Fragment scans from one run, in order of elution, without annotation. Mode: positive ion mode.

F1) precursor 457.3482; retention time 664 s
123.043 41
137.056 27
165.048 16
183.062 19
193.084 42
197.080 20
209.077 21
211.094 21
251.119 16
255.120 28
267.121 22
297.133 16
325.167 17
457.350 999

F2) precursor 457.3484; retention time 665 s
123.041 31
137.058 18
179.068 22
179.106 18
181.082 17
197.074 18
209.077 26
211.093 21
223.091 22
237.118 19
275.105 17
455.227 20
455.330 22
457.349 999

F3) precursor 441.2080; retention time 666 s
121.065 320
123.040 999
137.054 490
177.088 517
181.086 514
193.084 322
195.101 320
209.075 344
237.111 616
251.089 373
293.137 304
309.168 389
381.192 320
439.233 304

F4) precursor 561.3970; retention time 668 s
123.041 28
139.079 17
165.053 20
181.081 21
253.143 20
277.141 17
279.120 22
470.402 35
501.385 19
504.310 104
558.484 18
559.396 38
559.418 41
561.396 999

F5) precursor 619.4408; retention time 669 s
123.040 14
179.068 21
181.082 16
197.079 21
209.074 13
237.110 14
251.124 11
271.120 12
307.154 14
616.528 12
617.292 13
617.413 20
617.535 13
619.442 999

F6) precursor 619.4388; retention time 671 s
123.042 33
137.055 11
181.083 26
193.084 17
195.097 11
197.081 21
211.094 12
235.124 12
251.126 12
540.015 21
616.526 13
617.334 17
617.426 42
619.439 999

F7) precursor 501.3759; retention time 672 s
121.062 22
123.042 45
177.088 18
181.084 57
193.085 19
211.091 19
223.097 33
237.110 32
253.101 20
279.121 20
295.150 18
499.255 19
499.355 20
501.377 999

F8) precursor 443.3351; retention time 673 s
95.062 65
112.087 107
123.041 25
137.058 15
177.092 17
179.070 14
181.087 13
237.109 35
252.135 12
253.105 13
255.121 16
295.151 15
441.317 24
443.335 999

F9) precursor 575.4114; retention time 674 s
123.039 12
181.085 13
183.066 13
195.102 19
197.077 27
239.088 12
504.311 101
505.315 55
506.298 17
573.299 21
573.405 34
573.464 13
573.506 14
575.413 999

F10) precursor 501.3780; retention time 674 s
123.042 51
137.060 24
165.051 15
181.085 29
182.091 15
195.102 16
209.081 27
223.098 17
235.131 20
237.109 26
255.120 20
498.440 15
499.361 21
501.377 999

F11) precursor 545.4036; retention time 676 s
123.044 25
137.058 29
181.082 20
209.080 15
211.102 14
223.101 15
237.111 17
289.144 17
295.154 17
488.380 15
543.271 15
543.391 23
543.434 31
545.403 999

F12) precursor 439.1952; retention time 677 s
121.062 538
123.041 999
165.054 426
179.067 456
181.085 619
183.064 428
195.100 494
207.099 410
209.078 808
221.117 655
237.111 637
251.129 739
267.123 762
437.244 810

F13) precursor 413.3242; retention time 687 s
123.042 78
179.072 20
181.085 21
197.081 28
209.081 59
223.097 43
237.111 24
253.137 26
255.122 22
279.157 26
283.120 29
411.234 46
411.315 29
413.325 999

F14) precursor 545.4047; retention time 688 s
123.043 40
153.055 15
181.084 20
195.099 14
197.081 19
209.081 31
237.110 15
253.146 15
267.120 24
543.262 17
543.304 17
543.396 22
543.432 29
545.403 999

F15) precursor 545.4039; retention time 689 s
103.016 15
123.041 55
177.088 21
181.086 16
193.086 19
209.077 24
265.110 20
267.122 31
293.138 15
487.413 17
543.271 20
543.390 25
543.437 36
545.403 999

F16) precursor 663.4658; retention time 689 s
123.043 27
137.058 26
179.070 18
181.078 19
197.078 26
209.079 23
238.119 17
253.107 19
253.140 24
255.123 22
269.139 19
329.160 36
661.432 31
663.465 999

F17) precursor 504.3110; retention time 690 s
123.043 25
137.058 25
193.084 38
209.081 21
237.108 26
445.333 21
501.302 27
501.376 688
502.381 470
504.311 999

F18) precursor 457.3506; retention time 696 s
123.043 51
137.056 43
165.054 25
179.070 28
181.085 33
183.064 29
195.100 19
197.081 44
209.080 21
237.108 23
251.125 34
255.122 21
455.333 27
457.351 999

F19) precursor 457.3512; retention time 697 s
123.042 44
137.057 26
181.085 44
193.084 26
195.100 31
197.078 21
209.078 35
237.112 26
251.128 20
253.111 26
255.121 18
455.257 23
455.332 26
457.350 999

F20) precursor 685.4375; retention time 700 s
685.297 6
685.437 999
685.567 5

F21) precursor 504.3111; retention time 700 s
123.041 49
137.059 22
501.380 680
502.384 323
504.312 999

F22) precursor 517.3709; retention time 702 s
99.093 59
113.106 49
123.042 47
137.055 22
169.171 145
181.084 28
187.181 50
197.076 21
209.078 18
237.110 18
515.358 35
515.400 27
515.445 17
517.372 999

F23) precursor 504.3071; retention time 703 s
123.040 38
193.083 22
195.097 24
209.079 18
209.116 18
237.112 21
251.127 18
501.376 594
502.377 387
504.309 999

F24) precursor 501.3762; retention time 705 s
123.042 58
137.056 20
139.074 15
165.052 17
181.083 23
193.087 28
195.099 16
223.095 22
237.107 30
253.107 18
295.159 18
499.255 19
499.355 15
501.377 999

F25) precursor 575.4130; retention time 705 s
123.042 34
124.088 10
137.057 17
181.085 18
237.113 19
255.122 16
283.121 11
504.309 123
505.313 64
506.310 33
573.306 19
573.397 24
573.482 12
575.413 999

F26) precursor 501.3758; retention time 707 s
123.042 57
179.066 20
181.084 36
197.077 22
221.113 17
237.107 28
251.125 19
255.119 19
279.120 16
295.152 16
367.169 17
499.285 16
499.369 26
501.376 999

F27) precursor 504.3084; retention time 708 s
123.043 30
223.097 30
277.142 25
501.375 716
502.379 416
504.309 999

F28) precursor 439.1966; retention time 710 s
121.062 369
123.041 999
137.058 409
163.074 372
179.069 293
181.083 494
183.068 323
193.084 406
209.079 435
221.114 365
237.112 618
251.127 400
267.121 306
437.216 476

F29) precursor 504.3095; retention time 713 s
123.043 34
137.056 24
153.053 21
181.083 25
210.085 19
295.149 19
501.374 619
502.379 385
504.308 999

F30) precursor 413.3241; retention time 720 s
123.042 64
171.064 21
179.067 26
209.079 45
223.095 31
251.125 27
255.123 44
255.159 18
281.135 20
411.166 21
411.198 28
411.275 17
411.307 29
413.325 999

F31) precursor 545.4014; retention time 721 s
123.043 23
179.071 15
181.084 24
197.080 15
209.079 20
211.094 13
223.092 12
267.118 23
291.156 13
305.212 16
353.156 12
543.328 16
543.417 34
545.402 999

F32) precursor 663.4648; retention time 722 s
123.043 41
137.058 26
177.085 24
191.069 23
209.077 16
237.114 23
313.160 17
345.162 17
367.179 21
381.188 23
660.443 17
661.349 21
661.455 32
663.465 999

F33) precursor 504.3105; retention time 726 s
123.041 26
137.058 17
181.081 18
277.142 17
501.375 531
502.309 18
502.382 288
504.309 999

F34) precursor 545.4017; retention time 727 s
123.042 39
137.059 19
181.085 15
193.082 14
197.081 23
209.079 19
223.095 27
237.109 14
267.121 13
543.276 16
543.325 18
543.369 23
543.413 26
545.403 999

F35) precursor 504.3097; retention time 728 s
123.042 16
191.067 15
197.077 21
209.078 17
501.376 417
502.376 216
504.308 999

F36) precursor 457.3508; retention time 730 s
121.061 22
123.041 104
126.022 57
137.057 44
165.053 36
181.083 33
209.076 29
237.108 29
255.120 24
267.121 34
323.150 22
325.162 33
455.318 23
457.350 999

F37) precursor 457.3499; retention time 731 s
123.042 67
125.023 24
126.021 46
137.059 51
181.084 39
193.083 37
195.099 24
197.077 34
209.077 39
237.112 38
255.123 33
267.118 23
455.226 28
457.350 999

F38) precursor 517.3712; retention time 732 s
123.039 18
137.059 20
177.090 17
179.068 20
181.083 43
197.080 26
221.116 15
237.109 21
251.127 19
277.140 16
459.344 20
515.306 26
515.352 53
517.371 999

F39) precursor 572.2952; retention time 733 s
123.041 50
504.309 999
505.312 230
506.311 64

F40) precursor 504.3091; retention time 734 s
153.053 5
195.104 5
445.336 6
501.375 137
502.379 70
504.309 999

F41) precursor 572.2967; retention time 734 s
123.042 33
181.084 32
504.309 999
505.311 305
506.310 70

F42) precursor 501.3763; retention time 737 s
123.042 57
137.054 37
163.073 28
181.084 63
193.086 44
197.078 29
209.115 24
223.093 26
237.114 30
251.127 38
255.118 26
295.155 43
369.190 28
501.377 999

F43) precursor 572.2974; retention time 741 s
138.103 81
504.310 999
505.314 261
506.317 83
509.262 80

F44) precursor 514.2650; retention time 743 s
181.050 31
193.055 25
194.029 27
195.069 59
209.085 34
210.060 32
249.107 35
263.987 28
281.998 26
361.240 47
495.251 35
496.253 66
512.265 87
514.266 999

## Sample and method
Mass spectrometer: maXis
Method: LC-MS/MS positive mode, maXis Q-ToF
Run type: standard
Material: synthetic N-acyl amide mixture from C23:1 fatty acid
Project: Synthetic mixtures of acyl amides
Tags: acyl amides, lipid
Accession: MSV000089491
